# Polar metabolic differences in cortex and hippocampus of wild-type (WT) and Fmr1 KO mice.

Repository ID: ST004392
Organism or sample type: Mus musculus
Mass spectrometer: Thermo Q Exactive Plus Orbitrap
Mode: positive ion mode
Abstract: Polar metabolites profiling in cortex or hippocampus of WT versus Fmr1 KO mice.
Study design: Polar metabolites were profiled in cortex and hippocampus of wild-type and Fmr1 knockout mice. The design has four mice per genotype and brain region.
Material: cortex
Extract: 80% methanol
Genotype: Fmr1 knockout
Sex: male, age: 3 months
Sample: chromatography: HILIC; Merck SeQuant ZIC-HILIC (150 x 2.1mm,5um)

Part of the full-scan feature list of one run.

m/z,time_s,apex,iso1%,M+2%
130.050,212,1.2e5,-,-
140.082,212,9.1e4,-,-
137.046,212,8.9e4,-,-
157.097,212,6.7e4,-,-
369.151,212,6.5e4,-,-
199.169,212,5.5e4,-,-
198.055,212,5.4e4,-,-
140.071,212,4.5e4,-,-
155.118,212,3.5e4,-,-
357.213,212,3.4e4,-,-
284.197,214,2.3e5,-,-
106.087,214,1.3e5,-,-
277.199,214,1.1e5,-,-
152.071,214,1.0e5,-,-
117.074,214,4.5e4,-,-
212.081,214,4.4e4,-,-
366.211,214,4.3e4,-,-
97.065,214,4.2e4,-,-
212.164,215,4.1e4,-,-
185.092,215,3.2e4,-,-
154.061,217,1.2e5,-,-
338.341,217,1.1e5,-,-
176.128,217,7.7e4,-,-
191.164,217,7.6e4,-,-
229.170,217,7.2e4,-,-
324.217,217,5.3e4,-,-
166.097,217,5.1e4,-,-
210.028,217,3.7e4,-,-
165.091,217,3.5e4,-,-
134.081,218,2.2e5,-,-
365.207,218,1.2e5,-,-
399.127,218,9.4e4,-,-
212.087,218,7.5e4,-,-
105.070,218,5.4e4,-,-
198.185,218,5.2e4,-,-
117.055,218,5.0e4,-,-
226.180,218,4.9e4,-,-
121.029,218,4.9e4,-,-
182.009,218,4.2e4,-,-
107.086,218,3.6e4,-,-
104.107,220,5.5e5,-,-
119.086,220,4.7e5,-,-
74.072,220,2.0e5,-,-
244.154,220,8.3e4,-,-
428.275,220,7.6e4,-,-
109.076,220,7.2e4,-,-
213.138,220,5.7e4,-,-
173.074,220,5.1e4,-,-
81.070,220,4.8e4,-,-
186.185,220,4.7e4,-,-
158.118,220,4.6e4,-,-
272.185,220,3.9e4,-,-
155.158,220,3.8e4,-,-
536.165,220,3.7e4,-,-
173.165,220,3.5e4,-,-
262.144,220,3.1e4,-,-
113.035,221,4.2e5,-,-
171.185,221,5.2e4,-,-
149.020,221,3.8e4,-,-
123.117,221,3.3e4,-,-
142.086,222,3.3e5,-,-
148.043,222,1.4e5,-,-
178.035,222,8.3e4,-,-
273.090,222,6.8e4,-,-
160.901,222,4.0e4,-,-
343.295,224,5.5e4,-,-
138.091,224,4.0e4,-,-
171.109,224,3.4e4,-,-
377.145,225,3.3e5,27,-
273.045,225,1.3e5,-,-
383.217,225,8.6e4,-,-
81.034,225,8.4e4,-,-
241.179,225,7.9e4,-,-
173.081,225,7.5e4,-,-
129.066,225,3.8e4,-,-
182.118,225,3.4e4,-,-
113.035,227,4.2e5,-,-
151.061,227,2.7e5,-,-
240.102,227,2.4e5,16,-
284.961,227,1.2e5,-,-
121.040,227,1.0e5,-,-
120.089,227,6.1e4,-,-
215.094,227,5.7e4,-,-
145.134,227,5.6e4,-,-
153.102,227,5.4e4,-,-
230.248,228,7.6e4,-,-
99.044,228,6.1e4,-,-
171.117,228,4.9e4,-,-
242.175,228,4.9e4,-,-
169.086,228,4.0e4,-,-
234.159,230,1.0e5,-,-
110.060,230,9.2e4,-,-
133.101,230,8.7e4,-,-
167.154,230,6.2e4,-,-
176.020,230,6.0e4,-,-
251.200,230,5.8e4,-,-
180.138,230,4.6e4,-,-
278.038,231,1.6e5,-,-
133.076,231,9.8e4,-,-
138.055,231,8.1e4,-,-
232.167,231,7.2e4,-,-
147.065,231,6.7e4,-,-
235.075,231,6.4e4,-,-
183.149,231,5.6e4,-,-
147.080,231,5.0e4,-,-
100.040,231,4.7e4,-,-
136.076,231,4.7e4,-,-
312.130,233,1.3e5,-,-
127.087,233,8.5e4,-,-
113.071,234,9.3e4,-,-
188.129,234,9.1e4,-,-
122.060,234,6.0e4,-,-
268.067,235,1.5e5,-,-
151.058,235,1.1e5,-,-
234.185,235,6.0e4,-,-
134.118,235,4.3e4,-,-
88.022,237,4.9e5,-,-
268.132,237,2.7e5,-,-
268.168,237,1.0e5,-,-
128.954,238,1.7e5,-,-
118.123,238,7.7e4,-,-
196.133,238,6.6e4,-,-
450.055,240,8.0e4,-,-
122.071,240,6.2e4,-,-
269.122,241,1.9e5,-,-
280.162,241,1.1e5,-,-
234.161,241,1.1e5,-,-
183.186,243,3.6e5,-,-
74.072,243,3.6e5,-,-
243.185,243,3.2e5,-,-
150.112,243,2.4e5,-,-
137.107,243,2.3e5,-,-
85.077,243,1.7e5,-,-
435.166,243,1.6e5,-,-
153.139,243,1.4e5,-,-
101.108,243,1.1e5,-,-
279.101,243,8.8e4,-,-
127.123,243,8.6e4,-,-
268.054,244,5.6e5,-,-
92.037,244,5.0e5,-,-
268.136,244,4.5e5,-,-
97.076,244,3.0e5,-,-
269.120,244,2.7e5,-,-
94.066,244,2.0e5,-,-
99.092,244,1.8e5,-,-
112.087,244,1.4e5,-,-
274.165,244,1.0e5,-,-
180.088,244,9.0e4,-,-
73.077,245,4.0e5,-,-
114.128,245,3.9e5,-,-
96.081,245,3.6e5,-,-
115.087,245,1.9e5,-,-
131.064,245,1.2e5,-,-
144.927,245,1.1e5,-,-
198.128,245,1.1e5,-,-
286.958,245,8.6e4,-,-
140.082,245,7.5e4,-,-
119.086,247,5.3e5,-,-
117.102,247,9.6e4,-,-
167.154,247,8.9e4,-,-
72.045,247,8.0e4,-,-
544.189,248,1.5e5,-,-
542.190,248,1.2e5,-,-
73.028,248,1.0e5,-,-
169.061,250,1.9e5,-,-
450.174,250,8.5e4,-,-
99.056,250,8.3e4,-,-
164.056,250,7.6e4,-,-
268.132,251,5.0e5,-,-
293.104,251,3.1e5,-,-
136.055,251,1.6e5,-,-
132.089,251,1.1e5,-,-
129.048,251,1.1e5,-,-
271.111,253,4.1e5,-,-
160.133,253,2.9e5,-,-
136.056,253,2.9e5,-,-
260.160,253,1.5e5,-,-
178.072,253,1.5e5,-,-
109.051,253,1.4e5,-,-
257.113,253,1.4e5,-,-
271.598,254,5.7e5,-,-
268.072,254,4.3e5,-,-
543.186,254,4.1e5,-,-
268.140,254,3.5e5,-,-
170.081,254,3.1e5,-,-
116.107,254,2.2e5,-,-
324.084,254,1.7e5,-,-
365.207,254,1.1e5,-,-
119.090,256,4.1e5,-,-
112.095,256,1.8e5,-,-
373.079,256,1.6e5,-,-
128.107,256,1.4e5,-,-
239.149,256,1.4e5,-,-
119.049,256,1.3e5,-,-
494.204,256,1.2e5,-,-
136.068,257,2.1e5,-,-
81.045,257,1.7e5,-,-
74.061,258,2.3e5,-,-
203.223,258,1.7e5,-,-
269.211,258,1.2e5,-,-
